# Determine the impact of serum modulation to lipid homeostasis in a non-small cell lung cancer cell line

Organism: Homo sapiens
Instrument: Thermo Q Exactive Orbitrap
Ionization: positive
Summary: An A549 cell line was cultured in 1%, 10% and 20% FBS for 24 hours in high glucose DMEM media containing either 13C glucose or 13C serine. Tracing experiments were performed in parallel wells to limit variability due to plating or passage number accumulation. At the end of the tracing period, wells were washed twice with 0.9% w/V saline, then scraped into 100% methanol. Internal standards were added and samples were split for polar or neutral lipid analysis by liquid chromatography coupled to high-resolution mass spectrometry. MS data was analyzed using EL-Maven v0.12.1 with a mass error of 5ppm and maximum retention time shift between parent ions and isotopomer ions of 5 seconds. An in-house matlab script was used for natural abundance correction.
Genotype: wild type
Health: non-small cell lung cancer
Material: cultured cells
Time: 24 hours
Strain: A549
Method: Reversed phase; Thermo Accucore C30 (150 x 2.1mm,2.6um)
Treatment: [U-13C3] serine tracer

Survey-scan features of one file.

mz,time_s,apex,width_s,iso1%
714.541,1001,1.3e5,11,48
662.475,1001,1.3e5,8,-
569.382,1001,1.2e5,13,-
708.552,1002,2.7e5,18,50
564.429,1002,2.1e5,14,-
852.550,1003,2.9e5,11,50
700.233,1003,2.3e5,11,57
608.464,1004,5.0e5,9,34
798.277,1004,3.5e5,6,28
1375.839,1004,2.1e5,6,78
699.540,1004,1.3e5,8,-
750.562,1004,1.1e5,11,-
776.296,1004,4.9e5,6,36
236.112,1004,3.8e5,282,-
758.284,1004,2.1e5,5,30
793.322,1004,1.6e5,6,35
726.542,1004,1.0e5,6,-
891.298,1005,1.4e5,5,-
750.503,1005,1.3e5,10,-
877.634,1005,7.0e5,6,53
774.279,1005,5.1e5,5,28
796.261,1005,2.7e5,5,34
415.127,1005,1.7e5,198,-
923.289,1005,1.6e5,14,-
513.536,1005,1.4e5,6,-
837.640,1005,1.4e5,6,59
716.521,1006,4.5e5,32,47
791.306,1006,4.0e5,5,31
854.645,1006,1.4e5,6,-
712.490,1007,3.6e5,6,46
261.087,1007,3.2e5,183,-
833.575,1007,1.8e5,9,-
324.201,1007,1.7e5,275,-
810.477,1007,1.3e5,16,-
742.536,1007,5.4e5,21,-
768.493,1007,1.8e5,21,-
413.120,1007,1.1e5,135,-
688.490,1008,4.2e5,8,51
820.505,1008,1.0e5,19,-
762.541,1010,1.4e5,11,-
723.591,1010,9.3e4,6,-
663.416,1011,4.3e5,6,49
743.540,1011,2.7e5,19,-
599.503,1011,1.8e5,7,44
840.573,1011,1.6e5,7,47
769.497,1011,1.6e5,11,-
721.584,1011,1.2e5,8,52
876.558,1012,6.7e5,5,47
881.514,1012,1.6e5,6,-
597.486,1013,1.3e5,5,48
760.487,1014,2.7e5,6,41
906.600,1015,1.2e5,8,-
625.518,1015,3.4e5,8,45
929.511,1015,1.1e5,9,-
885.547,1016,1.4e5,8,47
907.529,1016,2.6e5,8,62
689.494,1017,1.2e5,7,-
632.276,1018,1.8e5,6,-
649.302,1018,1.6e5,6,-
662.510,1018,2.1e5,12,-
752.578,1018,1.3e5,9,-
384.192,1018,9.3e4,61,-
586.437,1019,5.2e5,6,39
503.106,1019,2.9e5,21,-
720.572,1019,1.5e5,7,58
368.388,1019,9.1e4,4,-
750.541,1019,1.3e5,11,56
481.156,1019,9.3e4,39,-
714.504,1020,5.9e5,16,-
891.299,1020,2.9e5,5,35
610.576,1020,1.2e5,13,48
846.522,1020,1.0e5,25,-
663.514,1020,9.8e4,13,-
764.542,1021,1.0e5,7,-
814.536,1021,1.8e5,10,67
415.036,1021,1.1e5,28,-
719.568,1022,3.4e5,6,-
818.508,1022,3.1e5,9,59
519.138,1022,2.4e5,22,39
870.520,1022,1.4e5,7,49
785.587,1022,9.6e4,6,-
640.586,1022,5.0e5,9,46
715.507,1022,2.7e5,14,-
784.565,1022,2.0e5,5,-
788.521,1022,1.4e5,18,-
748.583,1022,1.3e5,16,60
338.144,1022,1.2e5,83,-
575.501,1023,1.1e5,14,-
860.493,1023,2.3e5,9,50
315.195,1023,1.1e5,61,-
721.545,1024,3.2e5,19,-
887.511,1024,1.5e5,10,38
512.378,1024,9.7e4,78,-
322.077,1025,1.9e5,343,-
810.599,1025,1.4e5,5,-
788.542,1025,1.4e5,6,-
794.509,1025,9.4e4,21,-
675.588,1025,4.9e5,6,36
429.088,1025,1.4e5,308,-
692.593,1026,1.7e5,6,-
513.536,1026,1.8e5,6,-
281.050,1026,1.7e5,62,-
556.172,1026,1.5e5,173,-
886.508,1026,1.0e5,12,-
708.553,1027,7.6e5,10,42
738.541,1027,7.0e5,10,42
371.101,1027,7.0e5,402,-
341.108,1027,5.6e5,268,-
688.527,1027,3.7e5,24,38
666.532,1027,3.0e5,11,-
686.508,1027,2.3e5,10,-
798.277,1027,2.2e5,5,-
776.297,1027,1.7e5,6,-
250.086,1027,1.6e5,154,-
763.521,1027,1.1e5,17,-
844.584,1027,1.1e5,14,-
778.594,1027,9.5e4,9,-
840.573,1027,2.0e5,6,53
792.536,1027,1.4e5,10,49
556.441,1027,9.9e4,79,-
883.603,1029,6.5e5,13,-
519.512,1029,1.6e5,7,-
687.511,1029,9.3e4,10,-
299.061,1029,3.9e5,328,-
818.277,1029,2.6e5,9,77
776.522,1030,1.3e5,9,-
821.277,1030,9.2e4,6,-
831.552,1030,1.9e5,11,-
1199.771,1030,1.2e5,4,-
333.299,1030,1.0e5,636,-
708.495,1031,2.0e5,6,51
1215.744,1031,1.1e5,7,76
607.390,1031,5.1e5,6,37
538.555,1031,5.0e5,6,39
760.487,1031,4.2e5,6,52
624.416,1031,3.1e5,6,41
225.042,1031,2.8e5,266,-
608.597,1031,2.6e5,10,42
884.605,1031,2.2e5,17,-
406.138,1031,1.2e5,179,-
521.528,1032,4.1e5,6,34
341.099,1032,1.9e5,109,-
782.469,1032,1.7e5,7,-
591.571,1032,1.1e5,10,-
549.523,1032,9.2e4,7,-
722.566,1033,4.8e5,26,-
597.486,1033,2.4e5,6,56
227.022,1033,9.3e4,66,-
820.276,1033,1.4e5,10,-
742.522,1033,9.4e4,13,-
254.160,1034,1.3e5,65,-
766.560,1034,1.1e5,10,-
692.548,1034,2.0e5,18,-
797.577,1034,1.6e5,12,-
646.479,1035,9.7e4,7,-
466.534,1035,4.5e5,6,32
845.588,1035,1.5e5,8,-
551.538,1035,1.2e5,8,-
698.358,1035,9.9e4,80,-
786.503,1036,7.2e5,7,54
568.565,1036,3.2e5,7,53
623.503,1036,3.0e5,7,48
808.485,1036,2.3e5,7,57
463.130,1036,2.0e5,246,-
285.184,1036,1.3e5,152,-
339.288,1036,1.2e5,8,-
299.200,1036,9.3e4,152,-
903.578,1036,9.2e4,8,-
223.063,1037,5.4e5,266,-
816.550,1037,3.8e5,12,49
747.561,1037,3.6e5,17,-
778.573,1037,1.4e5,10,-
638.606,1037,1.3e5,13,-
691.573,1037,4.8e5,7,-
712.525,1037,1.7e5,13,-
573.521,1037,1.6e5,7,38
793.577,1037,1.5e5,7,-
750.563,1038,3.3e5,9,52
840.552,1038,1.5e5,7,77
702.506,1038,3.1e5,6,-
726.505,1038,2.2e5,5,49
880.582,1038,1.4e5,10,-
285.100,1038,9.9e4,77,-
692.577,1039,2.5e5,6,-
693.581,1039,1.8e5,9,-
886.508,1039,1.2e5,5,64
380.241,1039,1.0e5,144,-
768.493,1040,1.5e5,6,67
842.561,1040,1.4e5,6,49
888.441,1040,9.5e4,48,-
834.217,1040,6.4e5,10,69
904.584,1040,1.5e5,15,48
691.546,1041,8.4e5,17,-
753.523,1041,8.3e5,10,-
714.541,1041,5.7e5,14,-
844.522,1041,5.2e5,10,43
783.513,1041,3.4e5,6,50
792.550,1041,3.1e5,5,-
794.509,1041,1.6e5,6,-
372.100,1041,1.6e5,349,-
540.502,1041,1.6e5,7,-
454.337,1041,1.4e5,254,-
343.295,1041,1.3e5,73,-
465.215,1041,1.1e5,12,-
468.389,1041,1.0e5,103,-
596.327,1041,9.4e4,81,-
332.119,1041,9.2e4,63,-
736.584,1041,2.1e5,11,48
832.239,1041,1.6e5,10,-
810.532,1041,1.4e5,3,-
1009.825,1042,2.4e5,9,-
1105.816,1042,1.3e5,4,-
241.101,1042,1.2e5,38,-
443.340,1042,9.5e4,76,-
742.532,1042,8.4e5,11,76
793.540,1042,5.5e5,9,-
614.445,1042,3.3e5,10,-
685.564,1042,3.1e5,7,43
776.557,1042,2.7e5,7,71
941.672,1042,2.5e5,6,-
837.215,1042,2.1e5,9,-
908.614,1042,2.0e5,17,78
890.573,1042,2.0e5,5,-
792.536,1042,1.9e5,4,-
773.577,1042,1.5e5,13,-
1107.321,1042,1.4e5,3,134
742.564,1042,1.4e5,8,-
350.325,1042,1.2e5,35,-
470.259,1042,1.1e5,73,-
726.055,1043,6.7e5,7,-
766.059,1043,2.7e5,6,-
848.629,1043,2.1e5,11,-
831.569,1043,1.9e5,4,-
520.394,1043,1.7e5,6,-
371.325,1043,1.4e5,4,-
429.371,1043,1.4e5,9,-
814.537,1043,1.2e5,3,-
963.653,1043,1.0e5,2,-
690.562,1043,9.1e4,5,-
714.560,1043,5.0e5,6,103
1076.837,1043,4.0e5,6,138
666.482,1043,1.9e5,9,-
276.950,1043,1.8e5,7,-
709.590,1043,1.8e5,5,-
712.336,1043,1.6e5,9,-
1106.318,1043,1.5e5,6,190
1010.829,1043,1.5e5,8,64
1130.344,1043,1.5e5,5,-
604.347,1043,1.2e5,26,-
342.107,1043,1.0e5,66,-
1065.848,1044,3.9e5,5,127
623.308,1044,2.7e5,6,-
675.506,1044,2.4e5,33,-
818.426,1044,2.3e5,30,-
1128.837,1044,2.2e5,5,126
761.585,1044,1.8e5,10,-
1117.844,1044,1.7e5,7,111
778.056,1044,1.6e5,6,-
942.674,1044,1.4e5,8,-
788.528,1044,1.2e5,5,-
369.427,1044,1.2e5,4,-
772.573,1045,7.5e5,18,-
794.546,1045,2.6e5,7,63
767.064,1045,2.3e5,7,-
723.048,1045,2.0e5,7,-
787.526,1045,1.5e5,6,-
510.487,1045,1.5e5,3,-
695.629,1045,1.4e5,10,-
833.240,1045,1.0e5,10,-
716.045,1045,6.6e5,7,-
1067.326,1045,3.0e5,5,106
727.058,1045,2.8e5,8,-
492.477,1045,1.4e5,5,-
727.037,1046,5.3e5,6,72
587.272,1046,1.8e5,42,-
716.511,1046,1.7e5,18,-
1069.310,1046,1.7e5,5,114
1130.819,1046,1.3e5,4,-
1078.316,1046,2.9e5,5,161
774.250,1046,2.6e5,6,-
944.634,1046,2.4e5,9,-
512.414,1046,1.8e5,18,-
240.109,1046,1.7e5,75,-
861.605,1046,1.7e5,7,-
248.058,1046,1.0e5,5,-
538.285,1046,9.7e4,7,-
716.545,1047,5.2e5,5,106
762.409,1047,2.8e5,26,-
813.536,1047,2.8e5,11,-
797.508,1047,2.2e5,8,-
870.538,1047,1.8e5,11,-
273.339,1047,1.6e5,10,-
666.637,1047,1.2e5,10,-
822.585,1047,3.9e5,13,-
630.330,1047,1.7e5,20,-
538.554,1047,1.2e5,6,-
493.471,1048,5.1e5,37,33
762.526,1048,2.6e5,7,-
1079.799,1048,2.3e5,5,125
594.160,1048,1.5e5,19,-
484.347,1048,1.3e5,17,-
614.177,1048,1.3e5,11,-
557.407,1048,1.1e5,4,-
717.527,1049,4.3e5,5,90
729.020,1049,2.2e5,5,-
1082.319,1049,2.0e5,6,-
1080.833,1049,2.0e5,5,-
945.638,1049,1.7e5,5,-
1001.286,1049,1.7e5,10,-
814.538,1049,1.3e5,3,-
568.533,1049,7.7e5,7,44
727.538,1049,4.8e5,6,-
796.504,1049,4.6e5,7,-
742.026,1049,3.6e5,7,-
740.044,1049,3.6e5,7,82
856.570,1049,2.7e5,7,-
781.051,1049,1.8e5,6,-
676.524,1050,4.4e5,10,46
786.476,1050,2.4e5,6,-
787.541,1050,1.5e5,3,-
1091.830,1050,1.4e5,6,-
712.335,1050,1.3e5,8,-
600.467,1050,1.3e5,16,-
372.318,1050,1.1e5,3,-
545.459,1050,9.6e4,7,-
729.056,1050,5.1e5,7,73
1092.808,1050,2.0e5,5,-
594.484,1050,1.6e5,8,-
497.258,1050,1.3e5,4,-
731.038,1051,6.5e5,6,31
812.492,1051,3.7e5,7,62
1108.302,1051,3.3e5,5,-
1093.811,1051,3.0e5,5,66
1094.790,1051,2.1e5,5,83
1083.801,1051,2.0e5,9,-
880.580,1051,1.8e5,7,-
1082.821,1051,1.7e5,5,-
338.143,1051,1.5e5,8,-
925.268,1051,1.3e5,5,-
602.446,1051,1.2e5,6,-
399.250,1051,1.1e5,4,-
507.525,1051,3.4e5,5,-
544.456,1051,2.9e5,8,-
1249.076,1051,2.8e5,3,78
786.537,1051,2.6e5,7,-
1095.326,1051,2.6e5,7,95
793.556,1051,1.8e5,3,-
1275.091,1052,6.4e5,5,94
811.286,1052,5.0e5,7,48
524.529,1052,4.1e5,5,-
760.625,1052,3.8e5,4,-
271.311,1052,3.1e5,7,-
1121.812,1052,3.1e5,9,-
1107.295,1052,2.8e5,5,121
1271.057,1052,2.2e5,4,82
818.542,1052,1.7e5,5,-
388.392,1052,1.6e5,10,-
556.440,1052,1.4e5,11,-
348.200,1052,1.3e5,7,-
367.268,1052,1.2e5,29,-
822.520,1053,7.8e5,14,51
542.540,1053,6.7e5,5,-
1297.074,1053,6.7e5,6,80
1121.309,1053,5.1e5,7,-
661.525,1053,2.6e5,7,-
737.636,1053,2.1e5,6,-
704.211,1053,1.5e5,7,-
743.571,1053,1.3e5,7,-
1096.304,1053,3.9e5,5,126
816.504,1053,2.9e5,6,-
758.283,1053,2.7e5,7,-
737.564,1053,2.7e5,7,-
672.487,1053,2.1e5,7,-
847.601,1053,2.0e5,9,-
615.449,1053,1.7e5,8,-
695.459,1053,1.5e5,6,-
663.531,1053,1.1e5,3,-
539.161,1053,1.0e5,5,-
1109.313,1054,5.7e5,3,133
1106.317,1054,2.5e5,6,-
794.259,1054,2.3e5,8,-
886.620,1054,2.2e5,9,-
518.492,1054,2.1e5,5,-
244.279,1054,1.9e5,16,-
417.729,1054,1.8e5,36,-
698.512,1054,1.3e5,8,-
1120.304,1054,5.9e5,5,116
623.502,1054,4.9e5,7,-
786.502,1054,4.4e5,6,61
245.246,1054,4.2e5,16,-
768.041,1054,3.5e5,5,-
536.502,1054,3.3e5,5,-
839.511,1054,2.0e5,10,-
745.045,1055,3.4e5,6,-
904.588,1055,2.6e5,10,-
751.570,1055,2.6e5,9,-
832.238,1055,1.9e5,4,-
698.357,1055,1.6e5,5,-
249.133,1055,1.2e5,278,-
1122.322,1055,5.2e5,5,106
